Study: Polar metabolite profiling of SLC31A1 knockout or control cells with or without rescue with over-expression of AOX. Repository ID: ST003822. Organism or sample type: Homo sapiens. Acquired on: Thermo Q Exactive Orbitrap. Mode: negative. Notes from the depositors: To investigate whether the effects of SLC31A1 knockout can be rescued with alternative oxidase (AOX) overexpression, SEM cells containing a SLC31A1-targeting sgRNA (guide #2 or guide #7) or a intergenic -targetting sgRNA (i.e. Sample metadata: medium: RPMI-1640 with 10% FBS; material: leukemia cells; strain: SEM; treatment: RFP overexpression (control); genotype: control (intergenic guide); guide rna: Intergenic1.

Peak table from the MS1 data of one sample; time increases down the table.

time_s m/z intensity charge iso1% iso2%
428 170.046 8.5e4 - - -
428 546.115 8.4e4 - - -
428 229.959 7.9e4 - - -
428 447.076 7.7e4 - - -
428 173.046 7.1e4 - - -
429 243.051 9.7e5 - - -
430 153.020 6.5e5 - - -
430 172.034 6.5e5 - - -
430 164.989 5.2e5 - - -
430 157.124 3.6e5 - - -
430 261.076 2.4e5 - - -
430 214.036 2.3e5 - - -
430 137.036 2.2e5 - - -
430 187.098 1.7e5 - - -
430 260.054 1.4e5 - - -
430 212.003 1.3e5 - - -
430 261.043 1.2e5 - - -
430 280.983 9.7e4 - - -
430 156.030 8.3e4 - - -
431 297.047 3.1e5 - - -
431 143.108 2.4e5 - - -
431 532.120 2.0e5 - - -
431 144.030 1.5e5 - - -
431 241.036 1.4e5 - - -
431 197.996 1.4e5 - - -
431 181.015 1.2e5 - - -
431 101.061 9.4e4 - - -
431 109.029 9.4e4 - - -
431 125.002 8.0e4 - - -
431 99.020 7.2e4 - - -
433 127.004 1.0e6 - - -
433 531.117 8.3e5 - - -
433 187.025 6.5e5 - - -
433 374.079 3.9e5 - - -
433 345.084 3.7e5 1 15 -
433 107.024 2.7e5 - - -
433 88.988 1.7e5 - - -
433 471.100 1.3e5 - - -
433 135.986 1.0e5 - - -
433 200.986 1.0e5 - - -
433 347.026 9.4e4 - - -
433 488.098 7.5e4 - - -
433 533.124 7.2e4 - - -
434 259.046 8.5e5 - - -
434 149.046 5.6e5 - - -
434 170.994 4.5e5 - - -
434 530.120 2.3e5 - - -
434 181.070 1.7e5 - - -
434 171.139 1.5e5 - - -
434 227.202 1.2e5 - - -
434 449.057 1.1e5 - - -
434 151.994 1.1e5 - - -
434 131.016 9.4e4 - - -
434 95.014 7.8e4 - - -
434 221.067 7.5e4 - - -
434 151.051 7.4e4 - - -
434 139.040 7.3e4 - - -
434 134.025 7.2e4 - - -
436 190.094 1.6e6 - - -
436 180.067 1.6e6 - - -
436 375.075 1.4e6 1 16 -
436 218.036 9.1e5 - - -
436 112.988 5.6e5 - - -
436 127.040 1.8e5 - - -
436 425.058 1.8e5 - - -
436 393.068 1.5e5 1 30 -
436 145.051 1.3e5 - - -
436 189.091 1.2e5 - - -
436 207.034 1.1e5 - - -
436 225.004 9.7e4 - - -
436 495.100 9.2e4 - - -
436 503.086 8.8e4 - - -
436 468.101 7.8e4 - - -
436 230.986 7.8e4 - - -
436 123.056 7.2e4 - - -
437 257.031 1.6e6 - - -
437 375.076 1.1e6 1 21 -
437 476.086 3.2e5 - - -
437 320.044 2.2e5 - - -
437 401.057 2.1e5 - - -
437 458.903 1.5e5 - - -
437 306.036 1.4e5 - - -
437 251.041 1.2e5 - - -
437 233.048 3.8e5 - - -
437 479.085 3.1e5 - - -
437 475.090 1.4e5 - - -
437 129.092 1.1e5 - - -
437 152.036 1.0e5 - - -
437 563.109 9.6e4 - - -
437 263.058 8.9e4 - - -
437 505.104 8.1e4 - - -
437 322.048 7.7e4 - - -
439 206.031 1.4e6 - - -
439 185.987 1.2e5 - - -
439 154.996 9.6e4 - - -
440 183.000 4.3e5 - - -
440 221.031 2.3e5 - - -
440 198.986 1.2e5 - - -
440 275.002 1.1e5 - - -
440 151.994 9.8e4 - - -
440 116.983 9.6e4 - - -
440 256.023 8.9e4 - - -
440 135.945 8.5e4 - - -
440 185.046 7.5e4 - - -
441 258.034 1.9e5 - - -
441 406.044 1.6e5 - - -
441 575.108 1.3e5 - - -
442 365.994 1.5e6 - - -
442 323.044 1.9e5 - - -
442 115.076 1.6e5 - - -
442 593.119 1.3e5 - - -
442 253.002 1.2e5 - - -
442 157.014 1.2e5 - - -
442 136.994 1.0e5 - - -
442 381.031 1.0e5 - - -
442 140.035 9.6e4 - - -
442 232.052 9.4e4 - - -
442 139.005 9.1e4 - - -
442 478.090 8.9e4 - - -
442 419.065 8.9e4 - - -
442 477.091 8.5e4 - - -
442 784.155 8.5e4 - - -
442 132.030 8.0e4 - - -
442 224.003 7.7e4 - - -
442 547.113 7.7e4 - - -
442 161.046 7.6e4 - - -
442 100.987 7.1e4 - - -
443 99.009 1.3e6 - - -
443 112.988 5.7e5 - - -
443 106.996 4.2e5 - - -
443 110.025 2.8e5 - - -
443 166.054 1.8e5 - - -
443 154.003 1.5e5 - - -
443 153.031 1.4e5 - - -
443 261.076 1.1e5 - - -
443 129.031 1.1e5 - - -
443 84.009 1.0e5 - - -
443 157.087 9.4e4 - - -
445 216.015 1.5e5 - - -
445 293.176 1.0e5 - - -
445 354.069 7.9e4 - - -
445 251.998 7.6e4 - - -
446 324.066 4.0e5 1 30 -
446 102.020 3.3e5 - - -
446 366.997 1.9e5 - - -
446 325.998 1.5e5 - - -
446 197.996 1.3e5 - - -
446 185.112 9.0e4 - - -
446 200.986 8.5e4 - - -
448 364.054 9.8e4 - - -
448 162.041 8.8e5 - - -
448 229.036 2.7e5 - - -
448 270.946 2.0e5 - - -
448 272.944 1.8e5 - - -
448 96.977 1.6e5 - - -
448 118.015 1.3e5 - - -
448 403.062 1.2e5 - - -
448 154.996 1.2e5 - - -
448 437.074 9.3e4 - - -
448 398.059 9.0e4 - - -
448 293.068 7.7e4 - - -
448 135.045 7.3e4 - - -
448 405.048 7.2e4 - - -
448 505.065 7.2e4 - - -
449 382.064 1.8e5 - - -
449 76.970 3.7e5 - - -
449 165.020 3.2e5 - - -
449 153.990 1.4e5 - - -
449 474.087 1.2e5 - - -
449 122.007 8.5e4 - - -
449 80.917 8.1e4 - - -
449 139.005 7.4e4 - - -
449 523.075 7.2e4 - - -
451 74.025 1.9e5 - - -
451 197.977 1.3e5 - - -
452 138.002 1.5e6 - - -
452 95.980 2.2e5 - - -
452 100.040 1.1e5 - - -
452 160.025 1.1e5 - - -
452 109.041 1.1e5 - - -
452 172.958 8.9e4 - - -
454 80.965 1.2e6 - - -
454 96.009 1.4e5 - - -
454 151.996 7.8e4 - - -
454 154.048 7.0e4 - - -
455 127.999 3.2e5 - - -
455 434.084 2.2e5 - - -
455 93.035 1.7e5 - - -
455 571.077 1.1e5 1 17 -
455 405.086 7.8e4 - - -
457 432.084 2.5e5 - - -
457 495.081 2.1e5 - - -
457 465.070 8.6e4 - - -
457 138.002 1.5e6 - - -
457 145.014 1.2e6 - - -
457 391.089 7.3e5 - - -
457 419.085 2.9e5 - - -
457 376.050 2.5e5 - - -
457 179.056 1.8e5 - - -
457 375.057 1.7e5 - - -
